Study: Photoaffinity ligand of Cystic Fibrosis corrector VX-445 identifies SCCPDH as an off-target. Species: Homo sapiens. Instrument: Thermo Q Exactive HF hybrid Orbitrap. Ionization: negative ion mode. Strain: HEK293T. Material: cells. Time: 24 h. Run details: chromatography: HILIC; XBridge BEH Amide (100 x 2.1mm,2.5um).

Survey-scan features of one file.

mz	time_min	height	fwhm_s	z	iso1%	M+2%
160.841	4.30	4.2e6	2	-	-	-
92.928	4.30	5.1e5	3	-	-	-
271.062	4.31	5.5e6	11	1	11	1
307.038	4.31	2.3e6	4	1	11	34
94.925	4.31	3.6e5	4	-	-	-
267.074	4.31	3.5e5	4	1	13	-
197.808	4.33	1.2e7	10	1	2	-
201.802	4.33	1.1e6	2	-	-	-
193.815	4.33	6.0e5	3	-	-	-
132.867	4.33	3.0e5	4	-	-	-
158.846	4.34	4.4e5	3	-	-	-
162.839	4.34	6.6e6	2	-	-	-
201.802	4.35	8.8e5	3	-	-	-
158.846	4.36	4.8e5	1	-	-	-
134.894	4.36	4.2e5	1	-	-	-
92.928	4.36	3.2e5	1	-	-	-
190.072	4.37	5.2e6	5	1	9	1
146.045	4.37	1.4e6	5	1	6	-
307.112	4.37	1.4e6	6	-	-	-
132.867	4.37	3.1e5	6	-	-	-
158.846	4.37	4.7e5	2	-	-	-
160.841	4.38	8.0e6	13	-	-	-
162.838	4.38	7.3e6	9	-	-	-
164.835	4.38	2.2e6	6	-	-	-
161.842	4.39	3.7e5	10	-	-	-
153.868	4.40	3.1e5	2	-	-	-
201.802	4.40	7.0e5	2	-	-	-
134.894	4.40	5.6e5	2	-	-	-
89.024	4.43	1.1e6	4	-	-	-
158.846	4.43	5.0e5	8	-	-	-
146.045	4.44	3.6e5	2	-	-	-
134.894	4.44	5.7e5	2	-	-	-
134.894	4.47	5.4e5	3	-	-	-
162.839	4.50	6.6e6	1	-	-	-
153.868	4.50	4.2e5	5	-	-	-
134.894	4.51	4.0e5	2	-	-	-
257.819	4.51	2.7e6	16	-	-	-
255.822	4.51	2.6e6	16	-	-	-
164.839	4.51	1.1e6	4	-	-	-
166.836	4.51	3.0e5	16	1	6	13
199.805	4.52	5.4e6	5	-	-	-
259.816	4.52	8.9e5	15	-	-	-
96.970	4.52	3.2e5	6	-	-	-
92.928	4.52	6.5e5	6	-	-	-
94.925	4.52	3.3e5	6	-	-	-
166.834	4.53	4.5e5	7	1	4	41
162.840	4.53	4.6e6	1	-	-	-
162.842	4.53	1.2e6	1	-	-	-
164.839	4.53	1.1e6	2	-	-	-
161.842	4.53	3.8e5	5	1	6	-
197.808	4.54	1.2e7	3	-	-	-
195.811	4.54	1.0e7	6	-	-	-
199.805	4.54	5.9e6	1	1	2	23
193.815	4.54	5.8e5	6	-	-	-
158.846	4.54	3.1e5	1	-	-	-
94.925	4.55	4.3e5	3	-	-	-
89.024	4.55	1.3e6	1	-	-	-
92.928	4.55	6.4e5	2	-	-	-
205.839	4.56	5.1e5	3	-	-	-
207.836	4.56	5.1e5	3	-	-	-
125.872	4.56	3.8e5	3	-	-	-
199.805	4.57	5.8e6	3	-	-	-
89.024	4.57	1.4e6	5	-	-	-
193.815	4.58	4.5e5	3	-	-	-
89.024	4.59	1.3e6	1	-	-	-
89.024	4.65	1.3e6	3	-	-	-
89.024	4.66	1.2e6	2	-	-	-
197.808	4.67	1.7e6	1	-	-	-
195.811	4.67	1.4e6	1	-	-	-
188.056	4.69	2.1e6	8	1	8	-
89.024	4.73	1.2e6	3	-	-	-
172.121	4.73	7.1e5	1	-	-	-
206.101	4.73	6.6e5	2	-	-	-
89.024	4.76	1.2e6	4	-	-	-
172.121	4.77	2.4e6	2	-	-	-
206.101	4.77	9.7e5	2	-	-	-
112.985	4.77	3.3e5	10	-	-	-
89.025	4.79	1.1e6	3	-	-	-
206.101	4.82	1.3e6	6	1	12	-
203.082	4.82	3.8e5	8	-	-	-
164.071	4.83	1.9e6	9	1	10	-
89.024	4.85	1.2e6	2	-	-	-
231.932	4.86	4.1e5	13	1	5	3
147.029	4.86	4.0e5	10	-	-	-
171.115	4.86	3.3e5	9	-	-	-
172.121	4.86	5.1e6	8	1	10	1
89.024	4.89	1.2e6	4	-	-	-
112.985	4.89	4.0e5	11	-	-	-
174.040	4.91	4.7e5	1	-	-	-
269.055	4.91	3.2e5	5	1	10	31
174.040	4.96	8.0e6	2	-	-	-
89.024	4.96	1.1e6	3	-	-	-
218.067	4.96	5.5e5	4	-	-	-
130.087	4.98	5.1e5	6	-	-	-
174.040	4.98	1.2e7	2	-	-	-
88.040	4.99	3.1e5	3	1	4	-
174.040	5.00	1.3e7	2	1	7	1
130.050	5.00	7.6e5	3	1	5	-
88.040	5.01	3.3e5	3	-	-	-
89.024	5.05	1.1e6	2	-	-	-
128.035	5.07	9.6e5	1	-	-	-
89.024	5.08	9.8e5	2	-	-	-
112.985	5.09	3.2e5	10	1	2	-
128.035	5.11	5.1e6	2	1	0	-
279.060	5.12	3.5e5	4	1	12	-
128.035	5.13	6.0e6	2	1	6	1
128.035	5.15	4.7e6	2	-	-	-
215.033	5.23	4.0e5	5	1	6	32
89.024	5.24	1.1e6	8	-	-	-
130.087	5.25	7.1e5	4	1	7	-
112.985	5.25	4.8e5	8	1	2	-
146.045	5.25	1.2e6	1	-	-	-
128.959	5.28	6.7e5	1	-	-	-
89.024	5.30	8.6e5	2	-	-	-
128.959	5.30	2.4e6	1	-	-	-
130.957	5.32	5.6e5	2	-	-	-
128.959	5.36	1.7e7	2	-	-	-
130.957	5.36	1.4e6	1	-	-	-
89.025	5.36	7.9e5	1	-	-	-
128.959	5.38	2.3e7	3	1	2	7
212.921	5.39	1.4e6	6	1	3	1
129.962	5.39	5.0e5	2	-	-	-
380.844	5.40	3.5e6	6	1	6	30
464.805	5.40	2.4e6	5	-	-	-
89.024	5.40	8.8e5	7	-	-	-
884.615	5.40	3.9e5	7	1	70	90
296.882	5.40	3.9e6	6	-	-	-
548.767	5.40	1.8e6	6	1	8	41
298.880	5.40	8.5e5	6	1	6	9
466.803	5.40	8.2e5	5	-	-	-
716.691	5.40	7.3e5	6	1	30	61
800.653	5.40	6.0e5	7	-	-	-
802.651	5.40	4.4e5	7	-	-	-
128.959	5.41	2.3e7	3	-	-	-
130.957	5.41	1.9e6	2	1	3	1
632.729	5.41	1.0e6	6	1	10	45
801.653	5.42	3.2e5	8	-	-	-
128.959	5.44	1.5e7	2	-	-	-
89.025	5.48	7.6e5	2	-	-	-
148.043	5.49	3.6e5	5	1	5	5
128.959	5.50	2.6e6	2	-	-	-
89.024	5.51	8.4e5	2	-	-	-
89.024	5.56	9.7e5	4	-	-	-
89.024	5.59	9.9e5	6	-	-	-
152.119	5.61	7.3e5	2	-	-	-
152.119	5.62	8.2e5	3	1	6	-
231.062	5.62	6.5e5	3	1	9	2
215.160	5.63	2.3e6	4	1	8	1
303.084	5.63	7.0e5	4	1	11	-
261.073	5.63	4.8e5	3	1	9	1
112.985	5.66	5.5e5	9	-	-	-
89.024	5.68	9.4e5	1	-	-	-
112.985	5.69	5.9e5	2	-	-	-
179.056	5.74	3.9e5	20	-	-	-
112.985	5.76	5.8e5	3	-	-	-
112.985	5.79	5.2e5	2	-	-	-
112.985	5.84	5.1e5	2	-	-	-
180.066	5.92	9.9e5	5	1	10	1
383.123	5.92	3.3e5	3	1	18	3
89.024	5.93	9.5e5	8	-	-	-
248.054	5.93	3.9e5	9	1	10	-
112.985	5.94	1.1e6	1	-	-	-
112.985	5.96	2.4e6	1	-	-	-
112.985	6.00	1.1e7	2	-	-	-
89.024	6.00	7.2e5	1	-	-	-
112.985	6.01	1.6e7	1	1	2	-
112.985	6.03	2.2e7	2	1	2	-
112.985	6.06	2.9e7	3	-	-	-
89.024	6.07	7.8e5	5	-	-	-
124.007	6.09	1.1e6	3	-	-	-
113.988	6.09	6.3e5	2	-	-	-
124.007	6.10	1.2e6	2	-	-	-
113.988	6.10	6.8e5	2	-	-	-
792.862	6.11	5.9e5	12	-	-	-
928.838	6.11	3.2e5	11	-	-	-
860.850	6.12	4.1e5	11	-	-	-
112.985	6.12	3.1e7	4	1	2	1
316.948	6.12	5.5e6	9	1	5	-
248.960	6.12	5.0e6	9	1	5	2
384.936	6.12	4.1e6	8	1	7	-
452.923	6.12	3.4e6	8	1	8	3
180.973	6.12	3.2e6	9	1	4	2
520.910	6.12	2.3e6	8	1	9	3
588.899	6.12	1.6e6	8	1	11	-
656.887	6.12	9.8e5	10	-	-	-
690.880	6.12	3.3e5	11	1	14	-
758.868	6.13	3.4e5	12	1	16	-
724.875	6.13	8.3e5	11	1	15	4
112.985	6.14	3.0e7	3	-	-	-
826.856	6.14	3.0e5	11	-	-	-
89.024	6.16	7.6e5	5	-	-	-
124.007	6.17	1.7e6	2	-	-	-
124.007	6.19	1.8e6	3	1	2	5
181.071	6.19	3.3e5	2	-	-	-
181.071	6.21	1.1e6	1	-	-	-
179.056	6.27	7.7e5	3	-	-	-
181.071	6.28	2.8e6	6	1	7	1
89.024	6.28	1.0e6	3	-	-	-
227.077	6.28	3.3e5	8	1	8	-
179.056	6.30	8.7e5	2	-	-	-
